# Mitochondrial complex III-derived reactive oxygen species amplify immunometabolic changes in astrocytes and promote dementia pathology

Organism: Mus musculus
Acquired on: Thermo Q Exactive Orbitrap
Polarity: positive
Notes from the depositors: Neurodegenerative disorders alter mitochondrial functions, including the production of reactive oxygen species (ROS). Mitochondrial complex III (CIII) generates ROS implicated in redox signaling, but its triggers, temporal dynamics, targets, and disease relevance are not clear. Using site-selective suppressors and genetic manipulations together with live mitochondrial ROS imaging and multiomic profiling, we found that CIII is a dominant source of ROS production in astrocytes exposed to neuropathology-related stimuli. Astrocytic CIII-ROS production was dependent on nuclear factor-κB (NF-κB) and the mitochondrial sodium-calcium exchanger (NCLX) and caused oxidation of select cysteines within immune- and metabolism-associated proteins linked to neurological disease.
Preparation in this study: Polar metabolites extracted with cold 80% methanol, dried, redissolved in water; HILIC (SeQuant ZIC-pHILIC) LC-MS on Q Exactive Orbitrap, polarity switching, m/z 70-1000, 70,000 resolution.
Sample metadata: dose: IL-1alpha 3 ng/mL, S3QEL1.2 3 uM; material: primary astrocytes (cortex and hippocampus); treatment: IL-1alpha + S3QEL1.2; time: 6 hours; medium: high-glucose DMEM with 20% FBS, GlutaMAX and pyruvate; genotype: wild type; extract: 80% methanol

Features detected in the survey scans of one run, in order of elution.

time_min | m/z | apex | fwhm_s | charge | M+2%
7.76 | 474.094 | 4.1e4 | 13 | - | -
7.76 | 345.057 | 4.0e4 | 10 | - | -
7.76 | 182.032 | 3.6e4 | 28 | - | -
7.76 | 190.077 | 3.4e4 | 18 | - | -
7.76 | 241.227 | 3.2e4 | 54 | - | -
7.78 | 207.078 | 2.9e5 | 141 | - | -
7.78 | 294.154 | 2.3e5 | 25 | 1 | -
7.78 | 150.053 | 2.1e5 | 10 | - | -
7.78 | 343.060 | 1.9e5 | 13 | - | -
7.78 | 295.057 | 1.3e5 | 16 | - | -
7.78 | 316.136 | 1.1e5 | 15 | - | -
7.78 | 254.080 | 6.5e4 | 15 | - | -
7.78 | 267.058 | 6.0e4 | 8 | - | -
7.78 | 322.080 | 5.0e4 | 10 | - | -
7.78 | 150.047 | 3.9e4 | 16 | - | -
7.78 | 381.099 | 3.3e4 | 11 | - | -
7.81 | 254.030 | 3.9e5 | 19 | 1 | 18
7.81 | 194.022 | 3.8e5 | 16 | 1 | -
7.81 | 270.004 | 7.3e4 | 19 | - | -
7.81 | 514.093 | 4.0e4 | 10 | - | -
7.81 | 276.025 | 3.3e4 | 19 | - | -
7.81 | 536.165 | 3.1e4 | 38 | - | -
7.81 | 234.014 | 3.1e4 | 8 | - | -
7.83 | 171.055 | 3.3e4 | 30 | - | -
7.83 | 260.149 | 3.3e4 | 13 | - | -
7.87 | 114.055 | 2.7e5 | 18 | 1 | -
7.91 | 372.186 | 6.0e4 | 15 | - | -
7.91 | 100.039 | 4.3e4 | 86 | - | -
7.91 | 327.067 | 3.8e4 | 15 | - | -
7.93 | 129.102 | 4.4e4 | 35 | - | -
7.99 | 202.056 | 6.5e4 | 86 | - | -
7.99 | 265.051 | 6.3e4 | 31 | - | -
7.99 | 304.166 | 5.6e4 | 16 | - | -
7.99 | 153.050 | 3.3e4 | 56 | - | -
7.99 | 128.143 | 3.1e4 | 106 | - | -
8.02 | 208.075 | 4.3e5 | 224 | - | -
8.02 | 305.162 | 2.2e5 | 16 | 1 | -
8.02 | 135.003 | 2.0e5 | 15 | - | -
8.02 | 277.014 | 1.9e5 | 18 | 1 | 14
8.02 | 307.024 | 1.0e5 | 15 | 1 | -
8.02 | 158.117 | 7.9e4 | 23 | - | -
8.02 | 295.063 | 5.9e4 | 14 | - | -
8.02 | 339.132 | 5.5e4 | 11 | - | -
8.02 | 147.076 | 5.3e4 | 13 | - | -
8.02 | 314.970 | 5.0e4 | 14 | - | -
8.02 | 282.119 | 3.7e4 | 18 | - | -
8.02 | 339.052 | 3.6e4 | 16 | - | -
8.02 | 168.065 | 3.5e4 | 36 | - | -
8.02 | 273.993 | 3.4e4 | 15 | - | -
8.02 | 367.033 | 3.4e4 | 14 | - | -
8.02 | 125.107 | 3.3e4 | 55 | - | -
8.02 | 222.000 | 3.3e4 | 15 | - | -
8.02 | 244.033 | 3.2e4 | 26 | - | -
8.04 | 195.011 | 1.2e5 | 18 | - | -
8.04 | 166.107 | 9.1e4 | 15 | - | -
8.04 | 144.927 | 4.4e4 | 17 | - | -
8.04 | 253.051 | 4.2e4 | 19 | - | -
8.04 | 235.004 | 3.4e4 | 15 | - | -
8.04 | 74.024 | 3.2e4 | 15 | - | -
8.06 | 263.027 | 1.3e5 | 19 | - | -
8.06 | 243.983 | 8.2e4 | 18 | - | -
8.06 | 164.037 | 7.8e4 | 11 | - | -
8.06 | 359.017 | 5.3e4 | 14 | - | -
8.06 | 230.087 | 4.0e4 | 11 | - | -
8.06 | 146.027 | 3.9e4 | 17 | - | -
8.08 | 194.117 | 2.5e5 | 86 | - | -
8.08 | 157.061 | 7.1e4 | 14 | - | -
8.08 | 223.041 | 6.6e4 | 45 | - | -
8.10 | 128.953 | 2.1e5 | 19 | - | -
8.10 | 164.930 | 7.8e4 | 21 | - | -
8.10 | 155.081 | 5.4e4 | 22 | - | -
8.10 | 283.122 | 3.6e4 | 53 | - | -
8.12 | 228.097 | 5.7e4 | 15 | - | -
8.14 | 334.072 | 6.2e4 | 9 | - | -
8.14 | 320.035 | 4.5e4 | 15 | - | -
8.14 | 131.090 | 3.7e4 | 26 | - | -
8.14 | 342.017 | 3.5e4 | 12 | - | -
8.14 | 386.064 | 3.3e4 | 6 | - | -
8.16 | 118.081 | 2.4e5 | 12 | - | -
8.16 | 304.061 | 1.8e5 | 11 | 1 | -
8.16 | 117.113 | 1.6e5 | 75 | - | -
8.16 | 143.081 | 7.4e4 | 48 | - | -
8.18 | 158.081 | 9.8e4 | 19 | - | -
8.18 | 244.129 | 7.4e4 | 14 | - | -
8.18 | 186.076 | 4.3e4 | 51 | - | -
8.18 | 282.079 | 4.2e4 | 17 | - | -
8.18 | 257.074 | 3.7e4 | 16 | - | -
8.20 | 361.119 | 1.6e5 | 15 | 1 | 17
8.20 | 301.041 | 8.9e4 | 17 | - | -
8.20 | 399.075 | 6.1e4 | 14 | - | -
8.20 | 322.109 | 4.5e4 | 20 | - | -
8.20 | 162.112 | 4.4e4 | 14 | - | -
8.20 | 244.053 | 4.1e4 | 11 | - | -
8.20 | 443.122 | 3.2e4 | 7 | - | -
8.20 | 789.618 | 3.1e4 | 22 | - | -
8.22 | 142.948 | 1.7e5 | 221 | - | -
8.22 | 153.090 | 1.0e5 | 64 | - | -
8.22 | 118.075 | 7.9e4 | 5 | - | -
8.22 | 421.127 | 6.4e4 | 14 | - | -
8.22 | 320.085 | 5.7e4 | 15 | - | -
8.22 | 399.145 | 5.0e4 | 12 | - | -
8.22 | 301.111 | 5.0e4 | 10 | - | -
8.22 | 224.056 | 3.9e4 | 17 | - | -
8.22 | 185.114 | 3.3e4 | 17 | - | -
8.24 | 162.050 | 4.0e5 | 14 | 1 | -
8.24 | 74.096 | 3.2e5 | 43 | - | -
8.24 | 222.059 | 2.0e5 | 17 | - | -
8.24 | 339.137 | 1.6e5 | 12 | 1 | -
8.24 | 418.177 | 1.5e5 | 11 | 1 | -
8.24 | 119.016 | 1.4e5 | 14 | - | -
8.24 | 377.093 | 1.3e5 | 14 | 1 | -
8.24 | 209.078 | 4.5e4 | 99 | - | -
8.24 | 247.027 | 4.4e4 | 15 | - | -
8.24 | 279.116 | 3.6e4 | 4 | - | -
8.24 | 298.053 | 3.6e4 | 17 | - | -
8.24 | 176.091 | 3.4e4 | 19 | - | -
8.24 | 223.059 | 3.2e4 | 20 | - | -
8.26 | 374.213 | 3.9e5 | 11 | 1 | 15
8.26 | 320.142 | 2.7e5 | 11 | 1 | 16
8.26 | 396.195 | 2.4e5 | 10 | 1 | 12
8.26 | 478.186 | 9.0e4 | 11 | 1 | -
8.26 | 245.149 | 9.0e4 | 17 | - | -
8.26 | 136.043 | 8.1e4 | 14 | - | -
8.26 | 263.135 | 6.5e4 | 14 | - | -
8.26 | 135.055 | 5.7e4 | 162 | - | -
8.26 | 98.060 | 5.4e4 | 92 | - | -
8.26 | 474.214 | 5.2e4 | 10 | - | -
8.26 | 535.243 | 4.6e4 | 7 | - | -
8.26 | 630.340 | 4.2e4 | 6 | - | -
8.26 | 364.093 | 4.1e4 | 14 | - | -
8.26 | 456.203 | 3.7e4 | 11 | - | -
8.26 | 218.087 | 3.5e4 | 16 | - | -
8.26 | 131.081 | 3.5e4 | 91 | - | -
8.26 | 375.146 | 3.2e4 | 14 | - | -
8.28 | 298.161 | 3.6e5 | 10 | 1 | 13
8.28 | 279.058 | 1.5e5 | 17 | - | -
8.28 | 200.076 | 1.5e5 | 15 | - | -
8.28 | 244.078 | 1.4e5 | 19 | - | -
8.28 | 355.111 | 1.2e5 | 11 | - | -
8.28 | 96.081 | 1.2e5 | 14 | - | -
8.28 | 296.145 | 8.5e4 | 12 | - | -
8.28 | 125.090 | 5.7e4 | 30 | - | -
8.28 | 165.058 | 4.3e4 | 36 | - | -
8.28 | 214.056 | 3.9e4 | 29 | - | -
8.28 | 281.056 | 3.1e4 | 7 | - | -
8.30 | 156.102 | 2.1e5 | 14 | - | -
8.30 | 198.087 | 2.0e5 | 17 | - | -
8.30 | 116.066 | 1.7e5 | 6 | - | -
8.30 | 260.097 | 1.2e5 | 15 | - | -
8.30 | 117.068 | 1.0e5 | 10 | - | -
8.30 | 226.072 | 9.0e4 | 119 | - | -
8.30 | 160.097 | 7.6e4 | 16 | - | -
8.30 | 222.108 | 6.9e4 | 16 | - | -
8.30 | 167.081 | 5.0e4 | 96 | - | -
8.30 | 234.027 | 4.6e4 | 15 | - | -
8.30 | 127.086 | 4.4e4 | 96 | - | -
8.30 | 185.165 | 4.2e4 | 38 | - | -
8.30 | 238.032 | 4.2e4 | 10 | - | -
8.30 | 306.080 | 3.7e4 | 12 | - | -
8.30 | 210.196 | 3.6e4 | 38 | - | -
8.30 | 503.154 | 3.6e4 | 9 | - | -
8.30 | 123.092 | 3.2e4 | 61 | - | -
8.32 | 394.179 | 2.1e5 | 10 | 1 | -
8.32 | 372.197 | 2.0e5 | 11 | 1 | 14
8.32 | 192.074 | 1.7e5 | 15 | - | -
8.32 | 157.097 | 1.4e5 | 15 | - | -
8.32 | 315.139 | 1.3e5 | 11 | 1 | -
8.32 | 164.092 | 1.1e5 | 15 | - | -
8.32 | 118.098 | 8.1e4 | 6 | - | -
8.32 | 416.161 | 6.5e4 | 12 | - | -
8.32 | 266.059 | 6.0e4 | 20 | - | -
8.32 | 171.089 | 5.4e4 | 15 | - | -
8.32 | 375.077 | 5.1e4 | 11 | - | -
8.32 | 353.095 | 4.7e4 | 9 | - | -
8.32 | 284.098 | 3.7e4 | 15 | - | -
8.35 | 70.065 | 2.4e5 | 14 | - | -
8.35 | 219.097 | 1.3e5 | 18 | - | -
8.35 | 160.034 | 8.5e4 | 15 | - | -
8.35 | 168.077 | 6.3e4 | 21 | - | -
8.35 | 370.182 | 6.1e4 | 10 | - | -
8.35 | 318.127 | 3.9e4 | 9 | - | -
8.35 | 152.056 | 3.4e4 | 10 | - | -
8.35 | 277.043 | 3.3e4 | 10 | - | -
8.37 | 124.024 | 3.3e5 | 163 | 1 | 15
8.37 | 181.028 | 2.2e5 | 87 | - | -
8.37 | 197.001 | 1.4e5 | 11 | - | -
8.37 | 286.033 | 1.4e5 | 18 | - | -
8.37 | 94.045 | 1.1e5 | 35 | - | -
8.37 | 142.035 | 6.7e4 | 102 | - | -
8.37 | 337.121 | 5.8e4 | 12 | - | -
8.37 | 288.028 | 5.3e4 | 19 | - | -
8.37 | 275.053 | 4.9e4 | 9 | - | -
8.37 | 252.082 | 4.4e4 | 14 | - | -
8.37 | 166.048 | 4.2e4 | 46 | - | -
8.37 | 123.040 | 4.0e4 | 44 | - | -
8.37 | 182.077 | 3.3e4 | 34 | - | -
8.39 | 239.087 | 3.9e5 | 12 | 1 | 14
8.39 | 227.069 | 1.3e5 | 106 | - | -
8.39 | 180.109 | 1.0e5 | 21 | - | -
8.39 | 261.069 | 7.4e4 | 18 | - | -
